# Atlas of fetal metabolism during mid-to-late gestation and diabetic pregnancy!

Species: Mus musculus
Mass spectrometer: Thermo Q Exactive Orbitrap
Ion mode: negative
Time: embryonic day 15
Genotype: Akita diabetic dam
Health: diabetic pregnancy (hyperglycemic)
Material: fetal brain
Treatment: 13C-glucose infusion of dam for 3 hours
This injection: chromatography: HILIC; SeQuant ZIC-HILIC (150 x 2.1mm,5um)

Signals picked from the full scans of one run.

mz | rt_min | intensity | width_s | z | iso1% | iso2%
597.697 | 18.88 | 2.5e4 | 38 | - | - | -
378.768 | 18.88 | 2.4e4 | 28 | - | - | -
834.534 | 18.88 | 2.4e4 | 35 | - | - | -
566.697 | 18.88 | 2.4e4 | 52 | - | - | -
354.828 | 18.88 | 2.3e4 | 17 | - | - | -
698.686 | 18.88 | 2.0e4 | 31 | - | - | -
120.960 | 18.88 | 2.0e4 | 35 | - | - | -
365.966 | 18.88 | 1.7e4 | 80 | - | - | -
116.925 | 18.94 | 2.5e5 | 31 | - | - | -
115.974 | 18.94 | 2.2e5 | 31 | - | - | -
116.955 | 18.94 | 2.1e5 | 24 | - | - | -
636.684 | 18.94 | 1.1e5 | 31 | - | - | -
134.969 | 18.94 | 1.1e5 | 42 | - | - | -
72.975 | 18.94 | 1.0e5 | 21 | - | - | -
574.684 | 18.94 | 1.0e5 | 31 | 1 | 23 | 45
160.972 | 18.94 | 9.9e4 | 17 | - | - | -
476.726 | 18.94 | 9.7e4 | 28 | - | - | -
159.005 | 18.94 | 8.8e4 | 42 | - | - | -
160.927 | 18.94 | 8.6e4 | 18 | - | - | -
72.962 | 18.94 | 8.5e4 | 21 | - | - | -
498.772 | 18.94 | 8.4e4 | 24 | - | - | -
160.895 | 18.94 | 8.2e4 | 31 | - | - | -
72.952 | 18.94 | 8.0e4 | 28 | - | - | -
198.978 | 18.94 | 8.0e4 | 31 | - | - | -
116.976 | 18.94 | 7.7e4 | 45 | - | - | -
198.895 | 18.94 | 7.5e4 | 21 | - | - | -
198.936 | 18.94 | 7.5e4 | 18 | - | - | -
658.666 | 18.94 | 7.1e4 | 52 | 1 | 24 | 46
340.812 | 18.94 | 6.8e4 | 25 | 1 | 27 | -
160.943 | 18.94 | 6.8e4 | 31 | - | - | -
198.876 | 18.94 | 6.6e4 | 18 | - | - | -
236.957 | 18.94 | 6.3e4 | 28 | - | - | -
154.965 | 18.94 | 6.3e4 | 31 | - | - | -
100.963 | 18.94 | 5.6e4 | 31 | - | - | -
202.900 | 18.94 | 5.2e4 | 28 | - | - | -
154.908 | 18.94 | 5.2e4 | 21 | - | - | -
116.967 | 18.94 | 5.1e4 | 31 | - | - | -
158.949 | 18.94 | 4.9e4 | 38 | - | - | -
236.824 | 18.94 | 4.7e4 | 18 | - | - | -
238.884 | 18.94 | 4.4e4 | 21 | - | - | -
184.933 | 18.94 | 4.3e4 | 115 | - | - | -
296.823 | 18.94 | 3.7e4 | 24 | - | - | -
158.910 | 18.94 | 3.4e4 | 25 | - | - | -
614.638 | 18.94 | 3.3e4 | 42 | - | - | -
160.920 | 18.94 | 3.1e4 | 35 | - | - | -
138.959 | 18.94 | 3.1e4 | 31 | - | - | -
517.718 | 18.94 | 3.0e4 | 52 | - | - | -
302.857 | 18.94 | 3.0e4 | 17 | - | - | -
796.578 | 18.94 | 2.9e4 | 45 | - | - | -
636.620 | 18.94 | 2.9e4 | 31 | - | - | -
182.998 | 18.94 | 2.8e4 | 117 | - | - | -
74.972 | 18.94 | 2.8e4 | 42 | - | - | -
160.976 | 18.94 | 2.8e4 | 38 | - | - | -
500.771 | 18.94 | 2.7e4 | 28 | - | - | -
220.921 | 18.94 | 2.7e4 | 21 | - | - | -
118.991 | 18.94 | 2.7e4 | 35 | - | - | -
96.009 | 18.94 | 2.5e4 | 38 | - | - | -
616.675 | 18.94 | 2.5e4 | 38 | - | - | -
650.595 | 18.94 | 2.5e4 | 35 | - | - | -
140.018 | 18.94 | 2.5e4 | 35 | - | - | -
760.620 | 18.94 | 2.3e4 | 31 | - | - | -
72.977 | 18.94 | 2.3e4 | 35 | - | - | -
118.970 | 18.94 | 2.2e4 | 24 | - | - | -
818.559 | 18.94 | 2.1e4 | 17 | - | - | -
617.674 | 18.94 | 2.0e4 | 35 | - | - | -
139.956 | 18.94 | 1.9e4 | 31 | - | - | -
738.641 | 18.94 | 1.8e4 | 35 | - | - | -
118.942 | 18.94 | 1.8e4 | 17 | - | - | -
736.576 | 18.94 | 1.7e4 | 52 | - | - | -
72.985 | 19.00 | 1.1e5 | 31 | - | - | -
160.970 | 19.00 | 1.1e5 | 25 | - | - | -
156.938 | 19.00 | 9.4e4 | 90 | - | - | -
182.991 | 19.00 | 9.1e4 | 18 | - | - | -
198.934 | 19.00 | 7.5e4 | 24 | - | - | -
674.640 | 19.00 | 6.8e4 | 49 | - | - | -
620.711 | 19.00 | 6.3e4 | 45 | - | - | -
514.682 | 19.00 | 6.3e4 | 52 | - | - | -
154.862 | 19.00 | 5.7e4 | 35 | - | - | -
176.938 | 19.00 | 5.2e4 | 35 | - | - | -
182.939 | 19.00 | 4.9e4 | 21 | - | - | -
116.951 | 19.00 | 4.3e4 | 45 | - | - | -
497.741 | 19.00 | 3.8e4 | 28 | - | - | -
210.881 | 19.00 | 3.2e4 | 21 | - | - | -
138.957 | 19.00 | 3.2e4 | 28 | - | - | -
184.988 | 19.00 | 3.1e4 | 21 | - | - | -
150.946 | 19.00 | 3.0e4 | 42 | - | - | -
240.863 | 19.00 | 2.9e4 | 21 | - | - | -
114.979 | 19.00 | 2.8e4 | 35 | - | - | -
628.665 | 19.00 | 2.7e4 | 42 | - | - | -
758.622 | 19.00 | 2.7e4 | 39 | - | - | -
636.652 | 19.00 | 2.3e4 | 38 | - | - | -
139.992 | 19.00 | 2.2e4 | 21 | - | - | -
118.921 | 19.00 | 2.0e4 | 35 | - | - | -
116.954 | 19.05 | 2.2e5 | 38 | - | - | -
160.893 | 19.05 | 1.0e5 | 42 | - | - | -
72.951 | 19.05 | 1.0e5 | 31 | - | - | -
198.828 | 19.05 | 7.9e4 | 28 | - | - | -
516.719 | 19.05 | 3.3e4 | 45 | - | - | -
276.894 | 19.05 | 3.1e4 | 45 | - | - | -
184.986 | 19.05 | 3.0e4 | 66 | - | - | -
552.676 | 19.05 | 2.5e4 | 39 | - | - | -
220.927 | 19.05 | 2.4e4 | 38 | - | - | -
774.596 | 19.05 | 2.3e4 | 31 | - | - | -
194.936 | 19.05 | 2.0e4 | 56 | - | - | -
116.969 | 19.11 | 4.4e4 | 38 | - | - | -
712.596 | 19.11 | 3.2e4 | 42 | - | - | -
164.954 | 19.11 | 2.8e4 | 677 | - | - | -
586.674 | 19.11 | 2.2e4 | 42 | - | - | -
525.705 | 19.11 | 2.0e4 | 28 | - | - | -
116.992 | 19.17 | 1.7e5 | 18 | - | - | -
182.936 | 19.17 | 9.5e4 | 66 | - | - | -
94.969 | 19.17 | 2.2e4 | 49 | - | - | -
609.687 | 19.17 | 1.5e4 | 28 | - | - | -
182.955 | 19.23 | 8.0e4 | 115 | - | - | -
72.976 | 19.35 | 2.5e4 | 56 | - | - | -
117.953 | 19.35 | 1.7e4 | 52 | - | - | -
178.902 | 19.35 | 1.5e4 | 222 | - | - | -
533.713 | 19.35 | 1.4e4 | 27 | - | - | -
182.991 | 19.41 | 8.0e4 | 24 | - | - | -
470.760 | 19.41 | 1.6e4 | 38 | - | - | -
182.897 | 19.52 | 1.1e5 | 139 | - | - | -
184.893 | 19.52 | 3.5e4 | 111 | - | - | -
94.954 | 19.52 | 2.4e4 | 159 | - | - | -
161.004 | 19.52 | 1.9e4 | 21 | - | - | -
370.804 | 19.58 | 2.1e4 | 52 | - | - | -
522.725 | 19.63 | 1.5e4 | 27 | - | - | -
184.968 | 19.69 | 1.9e4 | 38 | - | - | -
336.808 | 19.75 | 2.1e4 | 41 | - | - | -
380.822 | 19.75 | 1.9e4 | 59 | - | - | -
266.892 | 19.75 | 1.7e4 | 38 | - | - | -
272.837 | 19.75 | 1.5e4 | 41 | - | - | -
254.862 | 19.80 | 5.1e4 | 41 | - | - | -
376.799 | 19.80 | 2.6e4 | 31 | - | - | -
324.855 | 19.80 | 1.9e4 | 38 | - | - | -
382.817 | 19.86 | 4.1e4 | 28 | - | - | -
182.946 | 19.86 | 2.3e4 | 59 | - | - | -
182.979 | 19.86 | 2.2e4 | 52 | - | - | -
338.844 | 19.86 | 1.4e4 | 28 | - | - | -
120.971 | 19.92 | 2.0e5 | 477 | - | - | -
260.879 | 19.92 | 1.6e5 | 31 | - | - | -
182.987 | 19.92 | 7.4e4 | 38 | - | - | -
278.877 | 19.92 | 3.6e4 | 28 | - | - | -
360.824 | 19.92 | 2.8e4 | 31 | - | - | -
448.789 | 19.92 | 2.2e4 | 21 | - | - | -
320.833 | 19.92 | 2.1e4 | 28 | - | - | -
426.795 | 19.92 | 1.5e4 | 25 | - | - | -
426.807 | 19.92 | 1.5e4 | 35 | - | - | -
326.851 | 19.97 | 7.3e4 | 28 | - | - | -
270.893 | 19.97 | 5.8e4 | 42 | - | - | -
210.925 | 19.97 | 5.6e4 | 45 | - | - | -
222.910 | 19.97 | 2.8e4 | 28 | - | - | -
344.851 | 19.97 | 2.7e4 | 42 | - | - | -
184.952 | 19.97 | 2.2e4 | 136 | - | - | -
408.807 | 19.97 | 1.6e4 | 21 | - | - | -
238.888 | 20.04 | 5.2e4 | 53 | - | - | -
366.843 | 20.04 | 2.7e4 | 25 | - | - | -
250.918 | 20.04 | 2.1e4 | 31 | - | - | -
123.945 | 20.04 | 2.0e4 | 14 | - | - | -
282.903 | 20.04 | 2.0e4 | 45 | - | - | -
292.874 | 20.04 | 1.5e4 | 45 | - | - | -
244.905 | 20.09 | 1.1e5 | 49 | - | - | -
288.895 | 20.09 | 3.2e4 | 167 | - | - | -
370.852 | 20.09 | 3.0e4 | 60 | - | - | -
310.885 | 20.09 | 1.7e4 | 38 | - | - | -
432.814 | 20.09 | 1.6e4 | 18 | - | - | -
327.984 | 20.09 | 1.4e4 | 49 | - | - | -
330.859 | 20.15 | 2.5e4 | 63 | - | - | -
392.834 | 20.15 | 2.1e4 | 49 | - | - | -
94.969 | 20.15 | 1.9e4 | 62 | - | - | -
304.860 | 20.15 | 1.6e4 | 46 | - | - | -
310.877 | 20.21 | 4.6e4 | 67 | - | - | -
182.895 | 20.27 | 4.0e4 | 24 | - | - | -
182.982 | 20.27 | 1.8e4 | 70 | - | - | -
350.869 | 20.27 | 1.6e4 | 56 | - | - | -
182.999 | 20.33 | 1.8e4 | 46 | - | - | -
296.882 | 20.33 | 1.6e4 | 211 | - | - | -
183.030 | 20.38 | 9.3e4 | 45 | - | - | -
95.004 | 20.38 | 2.1e4 | 98 | - | - | -
182.956 | 20.44 | 6.5e4 | 87 | - | - | -
316.892 | 20.44 | 1.5e4 | 170 | - | - | -
300.916 | 20.50 | 1.4e4 | 146 | - | - | -
266.929 | 20.74 | 1.8e4 | 163 | - | - | -
118.950 | 20.74 | 1.6e4 | 176 | - | - | -
178.974 | 20.80 | 2.4e4 | 167 | - | - | -
376.860 | 20.85 | 3.5e4 | 173 | - | - | -
336.867 | 20.85 | 3.2e4 | 153 | - | - | -
122.966 | 20.91 | 2.1e5 | 186 | - | - | -
140.977 | 20.91 | 8.9e4 | 186 | - | - | -
183.028 | 20.97 | 9.0e4 | 56 | - | - | -
200.956 | 20.97 | 5.0e4 | 163 | - | - | -
185.026 | 20.97 | 2.8e4 | 49 | - | - | -
158.943 | 21.03 | 2.1e4 | 169 | - | - | -
224.915 | 21.03 | 1.4e4 | 163 | - | - | -
184.986 | 21.15 | 2.4e4 | 25 | - | - | -
160.964 | 21.15 | 2.2e4 | 174 | - | - | -
198.948 | 21.15 | 1.9e4 | 167 | - | - | -
94.989 | 21.15 | 1.8e4 | 28 | - | - | -
294.911 | 21.27 | 4.3e4 | 160 | - | - | -
254.918 | 21.32 | 1.6e5 | 169 | - | - | -
276.925 | 21.32 | 1.9e4 | 150 | - | - | -
182.938 | 21.38 | 4.9e4 | 28 | - | - | -
154.971 | 21.50 | 3.7e4 | 160 | - | - | -
206.936 | 21.67 | 1.4e4 | 160 | - | - | -
194.951 | 21.73 | 1.1e5 | 166 | - | - | -
184.951 | 21.78 | 2.0e4 | 31 | - | - | -
194.963 | 21.78 | 1.6e4 | 156 | - | - | -
182.895 | 21.90 | 4.4e4 | 35 | - | - | -
168.960 | 21.96 | 3.4e4 | 160 | - | - | -
95.004 | 21.96 | 2.2e4 | 55 | - | - | -
212.949 | 21.96 | 1.9e4 | 156 | - | - | -
388.853 | 21.96 | 1.5e4 | 174 | - | - | -
354.878 | 22.02 | 6.3e4 | 176 | - | - | -
154.958 | 22.02 | 5.9e4 | 187 | - | - | -
332.896 | 22.02 | 4.3e4 | 179 | - | - | -
234.944 | 22.02 | 3.0e4 | 163 | - | - | -
176.941 | 22.02 | 2.4e4 | 166 | - | - | -
184.952 | 22.02 | 2.2e4 | 65 | - | - | -
276.901 | 22.02 | 2.1e4 | 159 | - | - | -
292.916 | 22.02 | 2.0e4 | 146 | - | - | -
252.943 | 22.07 | 2.5e4 | 160 | - | - | -
254.930 | 22.07 | 2.0e4 | 146 | - | - | -
314.885 | 22.13 | 9.4e4 | 183 | - | - | -
125.034 | 22.13 | 2.7e4 | 82 | - | - | -
113.034 | 22.13 | 2.2e4 | 134 | - | - | -
148.050 | 22.13 | 2.1e4 | 86 | - | - | -
97.039 | 22.13 | 1.6e4 | 120 | - | - | -
94.970 | 22.13 | 1.6e4 | 41 | - | - | -
312.909 | 22.13 | 1.6e4 | 135 | - | - | -
110.035 | 22.13 | 1.5e4 | 96 | - | - | -
166.061 | 22.13 | 1.4e4 | 170 | - | - | -
172.969 | 22.19 | 2.6e5 | 187 | - | - | -
182.936 | 22.19 | 7.5e4 | 31 | - | - | -
182.987 | 22.19 | 6.7e4 | 24 | - | - | -
83.024 | 22.19 | 4.0e4 | 82 | - | - | -
255.918 | 22.19 | 1.9e4 | 156 | - | - | -
330.921 | 22.19 | 1.9e4 | 190 | - | - | -
134.960 | 22.24 | 5.5e4 | 180 | - | - | -
176.935 | 22.24 | 4.6e4 | 162 | - | - | -
251.947 | 22.24 | 3.0e4 | 173 | - | - | -
152.982 | 22.24 | 2.4e4 | 156 | - | - | -
234.932 | 22.24 | 1.8e4 | 176 | - | - | -
133.017 | 22.24 | 1.6e4 | 218 | - | - | -
250.947 | 22.30 | 2.6e5 | 176 | - | - | -
328.924 | 22.30 | 1.9e5 | 187 | - | - | -
134.984 | 22.30 | 6.3e4 | 167 | - | - | -
182.930 | 22.30 | 4.2e4 | 34 | - | - | -
288.070 | 22.30 | 1.4e4 | 176 | - | - | -
192.975 | 22.30 | 1.4e4 | 156 | - | - | -
182.938 | 22.36 | 5.6e4 | 14 | - | - | -
232.949 | 22.36 | 2.1e4 | 153 | - | - | -
372.876 | 22.41 | 2.1e4 | 162 | - | - | -
243.980 | 22.47 | 4.0e4 | 387 | - | - | -
268.071 | 22.47 | 2.4e4 | 156 | - | - | -
188.953 | 22.47 | 1.7e4 | 156 | - | - | -
190.918 | 22.47 | 1.6e4 | 132 | - | - | -
158.975 | 22.53 | 2.4e4 | 163 | - | - | -
172.975 | 22.53 | 1.6e4 | 135 | - | - | -
90.970 | 22.58 | 2.1e5 | 208 | - | - | -
74.992 | 22.58 | 6.5e4 | 218 | - | - | -
114.950 | 22.58 | 4.2e4 | 190 | - | - | -
132.983 | 22.58 | 1.6e4 | 142 | - | - | -
245.977 | 22.58 | 1.4e4 | 245 | - | - | -
156.942 | 22.64 | 1.9e5 | 163 | - | - | -
140.964 | 22.64 | 1.2e5 | 163 | 1 | 12 | 15
222.914 | 22.64 | 1.0e5 | 159 | - | - | -
180.957 | 22.64 | 9.0e4 | 163 | 1 | 15 | -
246.929 | 22.64 | 6.5e4 | 159 | 1 | 13 | 15
109.039 | 22.64 | 5.7e4 | 82 | - | - | -
136.050 | 22.64 | 3.4e4 | 89 | - | - | -
148.961 | 22.64 | 2.7e4 | 139 | - | - | -
306.897 | 22.64 | 2.5e4 | 152 | - | - | -
262.907 | 22.64 | 2.4e4 | 152 | - | - | -
122.035 | 22.64 | 2.2e4 | 72 | - | - | -
107.024 | 22.64 | 1.8e4 | 51 | - | - | -
256.890 | 22.64 | 1.8e4 | 128 | - | - | -
214.933 | 22.64 | 1.7e4 | 145 | - | - | -
305.994 | 22.64 | 1.5e4 | 166 | - | - | -
95.024 | 22.64 | 1.4e4 | 142 | - | - | -
288.886 | 22.64 | 1.4e4 | 159 | - | - | -
188.938 | 22.70 | 1.7e5 | 183 | - | - | -
228.931 | 22.70 | 1.2e5 | 172 | - | - | -
184.967 | 22.70 | 1.1e5 | 190 | - | - | -
106.040 | 22.70 | 7.6e4 | 124 | - | - | -
166.956 | 22.70 | 7.1e4 | 186 | - | - | -
162.959 | 22.70 | 5.0e4 | 75 | - | - | -
294.903 | 22.70 | 4.1e4 | 166 | - | - | -
328.878 | 22.70 | 2.5e4 | 169 | - | - | -
137.034 | 22.70 | 2.2e4 | 110 | - | - | -
134.035 | 22.70 | 2.0e4 | 68 | - | - | -
312.901 | 22.70 | 1.8e4 | 163 | - | - | -
132.055 | 22.70 | 1.7e4 | 89 | - | - | -
166.060 | 22.70 | 1.5e4 | 33 | - | - | -
290.016 | 22.70 | 1.5e4 | 131 | - | - | -
206.949 | 22.75 | 7.0e4 | 183 | - | - | -
377.982 | 22.75 | 2.3e4 | 47 | - | - | -
334.894 | 22.75 | 1.7e4 | 173 | - | - | -
316.044 | 22.75 | 1.4e4 | 102 | - | - | -
312.010 | 22.81 | 4.2e4 | 162 | - | - | -
290.029 | 22.81 | 4.2e4 | 183 | - | - | -
117.927 | 22.81 | 3.2e4 | 23 | - | - | -
184.952 | 22.81 | 2.5e4 | 47 | - | - | -
221.154 | 22.81 | 2.1e4 | 27 | - | - | -
311.295 | 22.81 | 1.8e4 | 30 | - | - | -
315.885 | 22.81 | 1.7e4 | 183 | - | - | -
498.827 | 22.81 | 1.5e4 | 37 | - | - | -
436.826 | 22.81 | 1.4e4 | 71 | - | - | -
174.954 | 22.86 | 8.7e4 | 27 | - | - | -
339.199 | 22.86 | 6.2e4 | 23 | 1 | 19 | -
272.883 | 22.86 | 4.7e4 | 27 | - | - | -
195.905 | 22.86 | 4.5e4 | 23 | - | - | -
329.924 | 22.86 | 3.2e4 | 176 | - | - | -
292.191 | 22.86 | 3.2e4 | 23 | - | - | -
182.996 | 22.86 | 2.8e4 | 123 | - | - | -
264.160 | 22.86 | 2.3e4 | 27 | - | - | -
184.989 | 22.86 | 2.0e4 | 26 | - | - | -
192.910 | 22.86 | 1.5e4 | 27 | - | - | -
311.168 | 22.91 | 2.6e5 | 23 | 1 | 18 | 5
325.183 | 22.91 | 2.3e5 | 23 | 1 | 19 | 5
406.901 | 22.91 | 1.8e5 | 27 | 1 | 20 | 13
232.924 | 22.91 | 1.6e5 | 27 | - | - | -
154.946 | 22.91 | 1.6e5 | 27 | - | - | -
173.956 | 22.91 | 1.3e5 | 27 | 1 | 15 | -
297.152 | 22.91 | 1.0e5 | 20 | 1 | 16 | -
490.873 | 22.91 | 1.0e5 | 23 | - | - | -
182.936 | 22.91 | 9.9e4 | 33 | - | - | -
488.876 | 22.91 | 5.8e4 | 17 | - | - | -
235.121 | 22.91 | 5.8e4 | 23 | 1 | 20 | -
134.972 | 22.91 | 4.6e4 | 44 | - | - | -
392.862 | 22.91 | 4.5e4 | 30 | 1 | 23 | -
414.844 | 22.91 | 4.2e4 | 26 | 1 | 25 | -
494.867 | 22.91 | 3.9e4 | 17 | - | - | -
499.148 | 22.91 | 3.3e4 | 20 | - | - | -
94.969 | 22.91 | 3.3e4 | 23 | - | - | -
318.904 | 22.91 | 3.1e4 | 20 | - | - | -
272.018 | 22.91 | 2.8e4 | 169 | - | - | -
233.923 | 22.91 | 2.6e4 | 27 | - | - | -
156.954 | 22.91 | 1.7e4 | 30 | - | - | -
155.946 | 22.91 | 1.7e4 | 23 | - | - | -
388.891 | 22.91 | 1.7e4 | 33 | - | - | -
428.872 | 22.91 | 1.6e4 | 17 | - | - | -
234.921 | 22.91 | 1.6e4 | 23 | - | - | -
276.196 | 22.91 | 1.6e4 | 20 | - | - | -
148.951 | 22.91 | 1.6e4 | 17 | - | - | -
292.891 | 22.91 | 1.5e4 | 20 | - | - | -
471.116 | 22.91 | 1.5e4 | 20 | - | - | -
210.931 | 22.91 | 1.5e4 | 27 | - | - | -
430.870 | 22.91 | 1.4e4 | 13 | - | - | -
76.969 | 22.98 | 1.4e5 | 42 | - | - | -
492.870 | 22.98 | 8.6e4 | 20 | - | - | -
189.131 | 22.98 | 6.8e4 | 23 | - | - | -
485.133 | 22.98 | 4.1e4 | 17 | - | - | -
226.180 | 22.98 | 4.0e4 | 31 | - | - | -
194.939 | 22.98 | 3.8e4 | 48 | - | - | -
265.147 | 22.98 | 3.6e4 | 27 | - | - | -
208.934 | 22.98 | 3.6e4 | 27 | - | - | -
310.901 | 22.98 | 3.4e4 | 23 | - | - | -
207.011 | 22.98 | 2.8e4 | 20 | - | - | -
247.181 | 22.98 | 2.6e4 | 17 | - | - | -
484.878 | 22.98 | 2.3e4 | 38 | - | - | -
316.907 | 22.98 | 2.2e4 | 20 | - | - | -
398.872 | 22.98 | 1.9e4 | 77 | - | - | -
248.165 | 22.98 | 1.8e4 | 17 | - | - | -
236.165 | 22.98 | 1.7e4 | 20 | - | - | -
361.259 | 22.98 | 1.5e4 | 23 | - | - | -
183.030 | 23.03 | 1.2e5 | 27 | - | - | -
235.181 | 23.03 | 9.3e4 | 27 | 1 | 15 | -
182.956 | 23.03 | 9.1e4 | 148 | - | - | -
235.953 | 23.03 | 5.9e4 | 37 | - | - | -
95.004 | 23.03 | 3.9e4 | 40 | - | - | -
205.159 | 23.03 | 3.5e4 | 27 | - | - | -
160.075 | 23.03 | 2.4e4 | 20 | - | - | -
123.901 | 23.03 | 2.4e4 | 31 | - | - | -
105.935 | 23.03 | 2.3e4 | 33 | - | - | -
133.064 | 23.03 | 1.8e4 | 34 | - | - | -
313.930 | 23.03 | 1.7e4 | 30 | - | - | -
329.287 | 23.03 | 1.4e4 | 24 | - | - | -
191.019 | 23.08 | 8.4e4 | 49 | 1 | 21 | 20
411.089 | 23.08 | 7.3e4 | 52 | 1 | 18 | -
248.973 | 23.08 | 4.7e4 | 17 | - | - | -
114.935 | 23.08 | 4.7e4 | 132 | - | - | -
343.062 | 23.08 | 4.4e4 | 60 | - | - | -
160.910 | 23.08 | 3.0e4 | 24 | - | - | -
184.895 | 23.08 | 2.9e4 | 48 | - | - | -
158.910 | 23.08 | 2.7e4 | 28 | - | - | -
233.190 | 23.08 | 2.2e4 | 14 | - | - | -
167.118 | 23.08 | 2.1e4 | 27 | - | - | -
163.111 | 23.08 | 2.0e4 | 14 | - | - | -
186.517 | 23.14 | 1.5e4 | 35 | - | - | -
182.898 | 23.20 | 1.3e5 | 31 | - | - | -
185.028 | 23.20 | 2.9e4 | 24 | - | - | -
120.044 | 23.20 | 2.4e4 | 35 | - | - | -
94.954 | 23.26 | 3.7e4 | 67 | - | - | -
139.006 | 23.32 | 3.8e4 | 145 | - | - | -
200.911 | 23.50 | 1.6e4 | 133 | - | - | -
109.003 | 23.50 | 1.4e4 | 43 | - | - | -
358.880 | 23.56 | 3.2e4 | 160 | - | - | -
186.932 | 23.56 | 2.7e4 | 96 | - | - | -
414.875 | 23.56 | 1.4e4 | 89 | - | - | -
79.956 | 23.62 | 2.5e4 | 141 | - | - | -
116.933 | 23.62 | 2.2e4 | 136 | - | - | -
